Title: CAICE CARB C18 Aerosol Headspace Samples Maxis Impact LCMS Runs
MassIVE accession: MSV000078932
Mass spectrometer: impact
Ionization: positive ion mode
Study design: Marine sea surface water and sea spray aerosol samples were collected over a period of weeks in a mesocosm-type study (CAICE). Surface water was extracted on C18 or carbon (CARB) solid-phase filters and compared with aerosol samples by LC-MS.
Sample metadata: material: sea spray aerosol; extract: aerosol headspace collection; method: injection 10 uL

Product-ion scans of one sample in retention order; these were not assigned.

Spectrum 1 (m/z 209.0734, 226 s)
#Peak m/z	intensity
64.8975	13
84.9682	9
94.0221	12
94.0703	9
95.0682	12
108.0805	42
109.0614	12
109.0860	9
110.0600	9
110.0953	16
113.1171	12
120.0802	14
121.0896	17
123.0836	18
131.9738	11
132.0743	9
134.0980	18
135.1022	10
136.1120	100
137.1026	10
137.1165	14
138.0645	10
138.0902	10
148.0804	10
149.0896	11
150.0934	14
150.1265	10
151.0999	11
166.1281	11
170.1273	11
183.0393	10
191.0099	10
194.0783	9
195.0336	9
197.1016	10
200.1478	12

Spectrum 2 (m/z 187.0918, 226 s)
#Peak m/z	intensity
56.0209	4
76.0495	3
93.0724	4
98.0994	4
98.9748	4
103.1380	4
105.0553	4
107.0842	7
109.0648	100
109.1071	6
109.9750	4
110.0679	15
111.0454	4
111.0789	10
112.0767	4
116.0568	4
121.1000	4
123.0755	5
123.1129	4
127.0757	24
128.0751	7
130.0618	4
131.0593	4
133.0704	6
135.1060	4
139.1110	10
140.1402	4
141.9991	5
142.1199	4
145.0112	4
145.0365	4
150.0596	7
152.0674	4
153.0917	4
171.1025	4
171.1222	4

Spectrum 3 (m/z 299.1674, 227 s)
#Peak m/z	intensity
98.9755	22
125.0756	18
126.0628	20
135.1003	40
139.0789	46
139.9731	18
143.1102	18
153.0214	19
156.0643	24
161.0995	19
169.0428	18
172.1110	19
180.9735	21
184.0961	26
185.1005	18
186.1381	22
198.0852	28
207.1083	24
207.1382	20
221.1261	19
223.1240	32
224.1297	23
237.1429	25
239.1548	53
240.1607	32
241.1313	18
241.1816	28
253.0662	19
253.1010	19
253.1697	100
254.1753	37
265.1361	26
269.1278	30
271.1811	29
283.1454	68
284.1502	34

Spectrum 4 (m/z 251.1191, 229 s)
#Peak m/z	intensity
95.0662	11
109.0759	10
115.0520	10
119.0867	10
123.0444	10
130.9688	9
131.0602	100
131.0925	10
132.0616	14
132.0834	10
132.9609	12
133.0680	14
133.1070	12
135.0597	9
142.9532	9
145.1013	10
150.9707	10
152.0747	10
159.0839	12
164.1093	9
165.0686	9
165.0916	9
165.9333	11
169.0654	10
174.1305	10
176.1460	10
190.9893	9
193.0553	13
193.1263	12
195.1490	12
200.0886	14
209.0560	9
211.0671	10
211.0995	12
213.0195	10
233.0862	9

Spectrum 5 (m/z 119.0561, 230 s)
#Peak m/z	intensity
84.0103	76
92.0480	100
92.0635	91
97.9891	67
102.0361	93

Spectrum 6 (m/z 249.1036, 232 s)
#Peak m/z	intensity
91.0493	51
95.0846	51
105.0649	55
109.0619	79
113.9646	55
119.0885	60
121.0737	55
121.0886	52
124.0867	79
130.0413	50
131.0608	92
131.9724	78
134.0973	55
143.0840	51
147.0924	59
149.9998	52
150.1192	53
150.9512	68
152.1189	58
162.0993	55
163.0284	62
165.0942	54
168.0018	56
175.0464	80
175.1278	51
177.0658	61
179.0377	100
188.0258	51
203.0163	59
206.1307	82
209.0417	57
213.0988	78
224.0931	57
240.1389	56
247.0959	99
247.1251	51

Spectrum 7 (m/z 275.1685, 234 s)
#Peak m/z	intensity
98.9735	4
131.0592	9
132.0680	38
133.0744	4
145.0759	14
146.0820	4
158.0136	3
171.0893	3
215.1547	46
216.1590	6
243.1503	100
244.1532	16
257.1626	3

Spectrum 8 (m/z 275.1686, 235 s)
#Peak m/z	intensity
98.9749	3
131.0595	13
132.0678	56
133.0722	6
145.0764	20
146.0824	6
158.0137	3
159.0923	5
173.1089	3
215.1550	50
216.1581	9
243.1504	100
244.1540	17

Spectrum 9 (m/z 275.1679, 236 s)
#Peak m/z	intensity
98.9732	10
123.0822	5
124.9489	3
131.0619	13
132.0678	47
132.9581	5
133.0735	5
137.0569	3
144.0809	4
145.0760	25
146.0836	8
147.1155	4
158.0107	13
159.0990	3
160.1185	5
171.0915	4
173.1089	7
173.9599	4
175.1245	6
176.0200	4
181.0484	4
197.1125	3
207.0425	4
211.0678	3
214.1515	3
215.1561	57
216.1561	10
217.1611	3
225.1405	4
227.1115	3
227.1417	5
235.0976	4
239.1570	3
243.1498	100
244.1511	28
257.1675	3

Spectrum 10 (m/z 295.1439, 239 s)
#Peak m/z	intensity
93.0661	45
98.9739	100
100.0113	40
128.9663	36
134.0286	36
135.1059	42
136.0460	39
136.1202	38
138.0896	70
149.0220	37
160.0668	40
161.1079	38
161.1321	36
168.0956	40
173.1091	41
174.0008	49
175.0630	63
176.0793	60
176.9931	36
179.1012	40
182.1131	45
186.0838	36
187.0671	36
190.9806	43
191.9801	36
193.0508	40
194.1214	53
204.1426	38
207.1197	36
227.0858	39
235.0974	41
238.1280	70
238.1676	40
240.1111	37
275.2194	53
285.1684	41

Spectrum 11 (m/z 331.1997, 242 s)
#Peak m/z	intensity
89.8823	21
98.9749	38
99.0769	19
111.9862	19
121.0760	18
122.1088	20
123.0776	20
125.0890	21
129.9600	32
136.0749	18
149.0830	26
160.1241	19
166.1307	20
169.1586	21
173.8199	20
174.0913	23
183.8096	20
197.0232	22
206.9739	22
207.0540	19
211.0698	39
213.1415	21
214.0657	20
229.0743	28
230.0744	20
233.1113	31
247.0844	19
249.0960	28
253.0441	23
253.1469	29
256.0996	19
275.1191	19
287.1799	20
299.9910	21
314.1780	28
329.1944	100

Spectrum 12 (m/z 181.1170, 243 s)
#Peak m/z	intensity
94.0693	11
95.0682	8
95.0826	12
97.0916	9
99.9955	8
102.0080	8
104.0088	8
105.0685	11
108.0017	13
108.9617	9
109.0068	14
110.0042	9
110.0958	8
110.9783	11
111.9799	8
116.9884	8
121.0869	9
123.0804	30
125.1001	9
135.0130	48
135.0782	10
136.0198	100
137.0148	9
137.0918	9
138.0166	16
142.0156	8
143.0698	9
147.0624	9
150.0000	8
161.0489	16
163.0372	16
164.0414	83
165.0456	20
174.0009	9
177.0519	8
179.0639	72

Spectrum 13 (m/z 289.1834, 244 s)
#Peak m/z	intensity
105.0900	6
111.0780	9
117.0594	8
119.0577	13
123.0851	12
131.0615	7
131.9563	8
132.9373	6
140.9662	7
141.9682	7
146.0836	30
147.0906	16
149.1081	7
149.9622	17
151.1120	10
152.1115	6
157.0125	6
159.0930	20
161.0723	18
171.0753	6
172.9774	8
179.0685	7
190.0847	7
190.9812	10
191.9749	9
206.0451	6
229.1704	33
231.0043	7
232.9982	9
247.0907	11
257.1657	100
258.1733	23
259.1666	9
269.1763	8
287.1766	12
287.2090	8

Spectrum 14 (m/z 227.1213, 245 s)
#Peak m/z	intensity
96.0344	9
105.0329	12
105.0706	17
107.0832	18
109.0632	30
115.0515	11
119.0852	11
121.0625	9
121.1007	30
122.1052	11
123.0803	100
124.0853	13
125.0959	14
129.0682	10
130.0791	11
135.0809	13
135.1199	11
137.0932	22
138.0916	11
139.0761	11
139.1108	11
140.1125	7
145.0967	31
149.0603	7
149.0960	46
150.1022	9
152.0772	7
153.0927	14
163.1132	16
169.0857	24
173.0942	23
176.0838	8
184.0936	10
185.0573	7
191.1047	13
192.1219	7

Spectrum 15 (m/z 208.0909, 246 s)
#Peak m/z	intensity
85.0306	6
91.0501	6
97.9971	7
103.0544	6
105.0552	10
106.0648	13
107.0817	11
109.0636	9
120.0794	17
121.0656	6
123.0803	21
124.0851	9
125.0624	7
125.0982	9
133.0661	9
133.1011	6
134.0608	11
134.0925	9
136.0856	6
139.1100	12
143.0604	6
148.0753	100
148.1086	6
149.0803	20
149.1002	10
150.0586	10
151.0197	7
162.0905	6
165.0786	8
170.0107	6
171.0937	6
176.0713	44
177.0738	11
189.1101	6
206.0726	9
206.1188	7

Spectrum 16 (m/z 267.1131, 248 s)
#Peak m/z	intensity
96.0168	8
107.0706	8
107.0874	8
119.0582	8
119.0929	9
120.0824	9
123.0795	8
136.0739	8
138.0949	13
145.9913	8
147.0939	8
147.1155	8
151.0783	8
153.0582	13
155.1135	8
161.0925	15
171.0474	8
171.0780	9
178.1543	8
179.1047	44
180.1132	8
187.1116	8
191.0622	14
202.0626	8
203.1046	87
204.1100	23
205.1171	9
209.0802	100
210.0808	14
221.1186	12
222.1190	12
223.1217	10
231.0988	31
239.1017	9
249.1110	85
250.1106	10

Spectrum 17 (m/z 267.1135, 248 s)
#Peak m/z	intensity
112.9965	8
115.0499	9
121.0982	8
123.0389	12
123.0771	17
131.0023	7
131.0490	8
134.0963	10
139.0071	16
142.0796	7
142.8130	7
145.0995	8
147.0866	11
149.0199	10
157.0588	7
159.0815	7
165.0293	7
167.1086	7
167.9606	7
179.0350	8
179.1081	15
187.1062	9
191.0701	11
192.0722	8
203.1058	89
204.1140	10
205.1153	11
209.0789	93
209.1337	11
210.0796	8
211.1314	10
219.0703	7
221.1178	15
231.0985	15
249.1111	100
250.1155	7

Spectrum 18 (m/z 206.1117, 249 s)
#Peak m/z	intensity
98.9720	18
105.0676	19
106.0636	20
107.0750	32
110.0626	20
115.9604	18
119.0430	21
120.0799	19
120.9556	20
123.0401	19
123.0776	31
130.0822	22
134.0612	49
135.0743	23
136.1110	18
143.0603	18
144.9240	21
144.9766	19
148.0741	49
149.0841	100
150.0923	55
151.0636	18
151.0945	24
155.0589	18
159.1141	19
160.1098	18
162.0954	33
163.1052	18
164.0763	19
164.1064	50
170.0184	19
176.0673	50
177.0619	20
182.0693	18
194.0921	19
195.0713	19

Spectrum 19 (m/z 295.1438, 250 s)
#Peak m/z	intensity
98.9714	19
105.0690	20
119.0891	28
133.9596	21
135.0644	13
138.0669	14
138.0886	21
141.1130	21
145.0197	13
145.1084	13
148.1085	18
151.1052	13
159.1171	19
161.0970	100
162.1007	19
173.9646	13
175.9844	13
176.1189	15
176.9901	13
177.1120	15
187.1189	13
190.9895	14
193.1237	23
194.1198	24
197.0525	22
201.0237	15
213.0138	14
235.1243	16
235.1720	14
236.1656	20
238.1447	17
255.1521	15
277.1492	19
278.1735	14
293.1415	24
293.1693	16

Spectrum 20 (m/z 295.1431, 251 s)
#Peak m/z	intensity
52.9110	32
102.0883	31
103.0531	30
109.0634	35
109.1008	34
111.0478	91
121.0773	39
123.0790	59
132.9576	50
134.1089	30
138.0907	40
138.9163	36
141.1062	31
143.0840	32
146.0740	31
149.0101	30
160.0636	37
161.0985	100
162.0950	47
167.0571	36
173.1347	31
175.1122	46
177.1178	35
178.9859	31
193.0710	34
194.0865	30
194.1280	31
205.1041	30
209.1106	30
216.1480	36
217.1608	33
219.1035	46
235.0957	32
237.1160	48
293.1410	39
293.1637	41

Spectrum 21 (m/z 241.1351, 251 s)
#Peak m/z	intensity
95.0863	14
98.9730	36
105.0677	20
109.0281	15
109.0630	70
109.0981	32
111.0434	49
111.0621	15
112.0893	14
116.9819	19
117.0667	26
122.1011	15
123.0793	100
125.0743	15
127.0269	19
133.0808	28
136.0797	19
143.0840	29
144.0944	17
145.1032	35
147.1196	25
159.1150	14
163.0682	14
163.1148	21
163.9819	14
164.1207	16
165.0226	16
165.0882	45
169.0880	62
173.0966	14
177.1311	15
182.1524	14
183.0078	25
190.0381	14
195.0868	21
206.1535	15

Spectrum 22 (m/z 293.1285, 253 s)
#Peak m/z	intensity
97.0857	8
97.9935	8
113.9641	13
114.9485	14
122.0910	8
123.0785	14
124.0478	8
131.9505	21
131.9758	28
134.0494	8
134.1001	9
141.9739	12
147.1758	9
149.9611	22
150.9722	10
152.0649	8
158.0821	9
165.1163	8
169.0155	10
172.9767	25
173.9585	15
174.9820	9
175.1254	12
177.0952	8
190.9885	24
193.0825	15
195.0625	26
195.0958	8
197.0595	8
217.0759	8
219.1052	9
220.0423	8
235.0963	100
236.0964	13
247.0971	13
291.1148	9

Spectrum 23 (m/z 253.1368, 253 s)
#Peak m/z	intensity
93.0662	14
99.0443	15
105.0675	19
107.0847	27
109.0674	21
109.0997	16
111.0435	16
111.0806	34
119.0850	19
123.0809	100
125.0944	16
128.0631	15
129.0680	17
131.0849	14
135.0804	22
135.1179	23
137.0620	29
137.0967	88
139.0755	78
139.1180	13
142.9474	14
144.0904	21
147.1162	13
151.1120	20
153.0902	29
157.1057	16
159.1176	33
161.0953	14
173.1366	14
175.1104	17
177.0912	20
179.1084	74
193.1230	24
195.1044	14
225.0766	14
251.1328	16

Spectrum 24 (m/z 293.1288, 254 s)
#Peak m/z	intensity
98.9725	25
113.9646	16
114.9462	22
114.9635	19
120.0814	18
121.1038	17
131.9492	47
131.9724	31
132.9574	35
134.0493	17
149.9629	36
150.9682	17
153.0522	20
164.0742	25
172.9775	53
173.9591	22
173.9897	34
175.1174	21
177.0561	23
177.1257	17
190.9901	31
193.0848	91
194.0827	22
195.0045	27
195.0692	55
219.0595	20
229.0347	22
229.2574	19
232.9994	16
235.0943	100
236.0988	52
237.1020	19
247.1007	31
268.0940	18
271.1929	16
275.1246	18

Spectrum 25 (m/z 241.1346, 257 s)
#Peak m/z	intensity
50.9731	10
91.0550	13
93.0654	11
95.9641	12
98.9734	40
102.9723	10
104.0122	11
105.0688	14
109.0631	19
109.1037	24
112.1079	10
113.0568	10
121.1016	19
123.0794	100
124.0864	16
124.9910	10
131.0865	10
138.0878	10
141.0887	10
145.0981	22
149.0986	13
153.0596	16
157.0180	14
159.1142	13
163.0715	10
165.0276	13
165.0455	11
169.0887	19
174.0375	12
175.0937	10
183.1064	12
184.1039	10
185.1356	10
195.0878	11
201.0179	10
220.0906	11

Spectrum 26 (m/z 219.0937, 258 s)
#Peak m/z	intensity
98.9747	22
105.0206	6
106.0728	4
108.0419	6
112.0408	5
119.0602	7
120.0866	5
121.0924	5
123.0091	5
129.9981	5
131.0610	14
132.0148	5
132.0678	33
133.0358	5
133.0737	18
135.9833	4
139.0077	5
141.1123	6
144.1279	5
145.0744	32
146.0344	5
146.0832	9
147.0882	9
148.1149	5
148.9712	5
158.0176	9
158.9927	5
159.1014	9
161.1043	5
162.0623	4
183.0316	5
184.0629	5
185.0490	5
201.0418	6
203.1464	5
217.1705	100

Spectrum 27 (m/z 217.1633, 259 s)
#Peak m/z	intensity
53.9386	24
57.9197	22
95.0913	27
98.9732	98
105.0327	27
107.0877	27
108.0191	23
111.0659	25
113.0280	21
114.1259	26
114.9458	36
116.9767	27
119.0861	24
120.9948	21
123.0531	23
126.9707	25
129.0719	23
131.0585	87
131.0818	27
132.0668	91
132.9561	72
135.1159	26
139.0741	42
139.1093	22
142.1231	27
142.9839	22
145.0738	100
146.0886	23
150.9625	23
157.9970	24
158.0125	70
159.1075	24
160.0760	24
162.0951	29
184.0708	27
191.0370	23

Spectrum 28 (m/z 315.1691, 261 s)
#Peak m/z	intensity
98.9737	67
109.1048	51
111.0829	47
115.0540	50
119.0579	59
119.0818	47
121.1041	100
122.0887	53
129.9844	47
134.0952	74
139.0028	54
142.1205	50
142.9910	56
149.0973	49
155.0067	49
156.0408	83
157.1034	51
163.0713	49
175.1143	50
187.1077	61
188.9754	55
190.0871	48
191.0012	47
193.0873	48
198.9959	55
199.0825	47
199.1274	50
201.0926	47
202.0056	57
213.1091	57
213.1381	48
223.0965	62
227.1528	48
237.1205	61
253.1319	80
274.1314	68

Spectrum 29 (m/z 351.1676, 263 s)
#Peak m/z	intensity
94.1261	28
119.0667	27
120.0733	29
124.0700	29
135.0988	29
137.0404	29
138.0620	37
141.1137	93
143.1243	28
166.1253	29
167.9820	28
175.0068	66
176.0344	29
181.0876	29
184.9975	30
185.1057	45
193.0168	62
193.0543	36
194.1195	29
195.0599	54
196.9810	27
205.1153	33
210.0850	34
211.0224	57
217.0375	28
220.0083	29
229.0345	61
234.0459	58
235.1006	30
252.0536	100
254.1086	54
255.1676	36
293.1347	82
333.1657	55
334.1919	35
349.2423	38

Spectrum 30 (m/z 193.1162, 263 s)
#Peak m/z	intensity
54.9999	21
91.0504	25
97.9933	19
98.9740	20
105.0672	20
107.0723	46
108.0823	22
112.9900	20
113.9560	20
116.0661	21
117.9949	23
120.0800	19
121.0814	22
122.0594	21
122.8503	27
123.0742	21
124.0988	22
124.9865	20
126.0202	22
132.9578	22
134.0580	72
134.0961	23
135.0810	33
136.0909	23
138.0970	20
140.0306	24
145.0650	22
146.1075	23
148.1107	22
149.0815	52
150.0899	100
151.0976	35
153.0899	20
157.0162	22
166.1714	23
191.0986	24

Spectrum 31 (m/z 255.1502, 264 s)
#Peak m/z	intensity
93.0698	14
95.0829	13
97.0641	13
98.9739	22
105.0679	16
108.0895	21
109.0967	22
111.0814	22
113.0576	35
119.0490	15
121.0985	42
123.0797	100
124.0837	20
130.9636	18
132.9566	23
135.0809	29
136.0837	21
137.0937	20
139.0790	14
139.1119	13
145.0737	17
147.0744	15
147.1145	15
151.0778	13
174.1080	18
175.1086	15
177.1304	18
179.1109	18
181.0912	18
193.0175	28
210.0809	18
211.0250	19
213.1055	19
237.1162	17
239.1526	19
253.1357	14

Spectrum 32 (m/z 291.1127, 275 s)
#Peak m/z	intensity
84.9719	27
108.0855	24
111.0761	24
131.0502	27
131.9488	60
131.9702	40
132.9558	26
142.9557	28
149.9587	57
151.0329	38
153.0008	24
155.0789	32
163.0753	32
172.9756	100
173.9632	39
173.9839	42
178.0747	27
181.0780	24
184.0794	34
184.1307	28
189.9835	24
190.9884	31
191.0688	29
191.9863	41
206.9998	26
215.0854	27
229.0832	24
232.9935	25
233.0790	26
233.1130	35
245.1137	36
247.0951	32
248.0982	24
255.1586	27
273.1140	37
273.1519	28

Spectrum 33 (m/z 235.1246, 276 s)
#Peak m/z	intensity
98.9735	38
105.0633	34
113.9641	71
115.0820	36
119.0826	62
121.0664	39
121.0869	33
122.0944	34
122.9850	39
123.0800	100
128.0596	35
129.0585	36
129.0710	37
131.0835	36
131.9503	56
131.9744	59
135.1164	89
137.0926	53
139.0665	33
141.9676	49
143.9680	35
147.0553	40
147.1180	36
148.9714	33
149.1317	41
150.9708	43
155.0046	41
155.0418	34
155.9742	32
156.0661	36
159.1155	88
159.1353	32
177.0651	33
199.1139	39
209.0878	39
226.1460	37

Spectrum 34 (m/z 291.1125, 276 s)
#Peak m/z	intensity
112.9924	37
113.9612	31
114.9476	23
121.0979	50
124.1234	23
131.9503	57
131.9743	47
137.0953	24
141.9707	23
142.9499	35
143.9537	23
146.0610	26
149.0292	23
153.0904	24
155.0693	34
158.0199	24
159.1117	29
162.0196	24
172.9751	30
173.9825	23
175.1781	25
176.9646	26
179.0622	41
183.0475	24
186.1281	25
188.0969	24
190.1342	26
190.9887	100
192.0006	24
194.0756	25
208.9996	24
217.0848	26
232.9964	47
244.1308	24
247.1071	37
273.1008	23

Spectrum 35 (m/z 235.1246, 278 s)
#Peak m/z	intensity
91.9854	18
95.0858	14
98.9740	37
102.0927	14
109.0981	18
110.1045	21
114.1028	14
116.9249	16
119.0828	33
120.0894	21
123.0810	89
129.0697	50
131.9475	16
131.9730	29
132.9603	23
135.0863	24
135.1156	19
136.0753	15
136.0888	23
137.0955	69
141.9810	14
142.9500	16
144.0942	22
145.0654	17
149.9594	14
158.0649	13
159.1214	20
161.0961	26
161.1374	14
162.0921	16
168.0871	14
173.9872	19
177.1264	22
179.1086	100
183.1283	14
191.0732	16

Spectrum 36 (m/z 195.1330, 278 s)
#Peak m/z	intensity
59.0896	6
89.0284	6
91.0523	11
93.0667	17
95.0849	7
97.9880	8
98.9745	13
100.9044	6
105.0697	11
107.0819	11
109.0553	6
109.1025	44
111.0800	14
113.9520	6
116.9864	9
117.0691	9
119.0858	26
121.0992	33
122.0715	10
122.0900	7
123.0461	13
123.0778	9
128.0467	6
133.1020	6
137.0966	100
138.1002	14
142.0798	7
143.0747	6
148.9205	6
149.1295	8
149.1682	7
155.0740	6
158.0449	7
163.0378	11
176.1059	7
193.1404	6

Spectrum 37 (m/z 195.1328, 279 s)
#Peak m/z	intensity
64.0432	16
73.9159	15
91.0518	20
92.0254	27
102.8675	16
103.0532	22
105.0309	16
105.0686	40
106.0756	14
107.0849	37
108.0782	21
109.1013	24
110.1021	14
115.0516	14
117.0681	14
119.0847	20
121.0650	35
121.0991	36
123.0765	23
133.0301	23
134.0314	23
135.0433	59
135.0795	25
137.0965	98
138.0571	14
138.0999	25
139.1087	15
145.1156	14
149.1288	14
151.1088	17
157.0165	16
163.0388	100
164.0436	18
165.0381	17
177.0005	15
185.0746	18

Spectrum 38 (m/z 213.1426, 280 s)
#Peak m/z	intensity
91.0506	21
95.0140	16
95.0483	21
95.0831	19
96.0831	14
97.1093	15
104.0651	16
105.0695	83
107.0858	20
108.9078	15
109.0615	28
109.0994	64
110.0677	22
111.0781	34
113.9650	15
119.0838	74
121.1009	66
123.0771	51
124.1188	15
132.9601	36
135.1202	14
137.0967	100
141.0552	19
146.0682	25
149.1299	25
150.9691	22
151.1109	71
155.1080	17
159.0896	20
159.1175	17
168.0741	17
173.9537	16
175.0281	16
194.0728	20
195.0020	14
195.1464	25

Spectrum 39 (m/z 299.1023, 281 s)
#Peak m/z	intensity
95.0838	52
97.0622	35
98.9734	50
108.0379	32
109.0966	33
110.8590	32
111.0454	57
111.0800	49
112.1189	35
123.0416	47
123.0796	65
135.0136	34
135.0817	51
137.0586	43
139.0099	37
139.1078	40
141.1142	32
151.0783	45
153.0902	74
159.1150	51
160.0990	37
163.1214	35
165.0927	43
175.1492	53
179.1055	36
194.0950	32
195.0991	38
201.1262	42
211.0570	84
229.0892	36
247.1363	47
259.9808	32
265.1436	67
266.1439	43
271.0793	100
297.2020	39

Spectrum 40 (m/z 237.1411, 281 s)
#Peak m/z	intensity
91.0559	15
95.0872	20
98.9740	17
105.0657	23
111.0819	22
119.0852	42
121.0614	22
121.0987	17
122.0708	24
123.0801	100
129.0684	19
131.0858	35
135.0790	25
135.1143	34
135.1334	13
136.0886	20
137.0961	79
138.0543	15
144.8115	15
145.0566	14
145.0967	19
145.1228	13
146.0767	15
147.0517	14
149.1307	14
155.1158	14
157.0988	20
159.1134	41
161.0976	25
163.1105	27
164.1178	22
165.0847	13
178.1304	13
179.1069	63
180.1079	29
181.0886	13
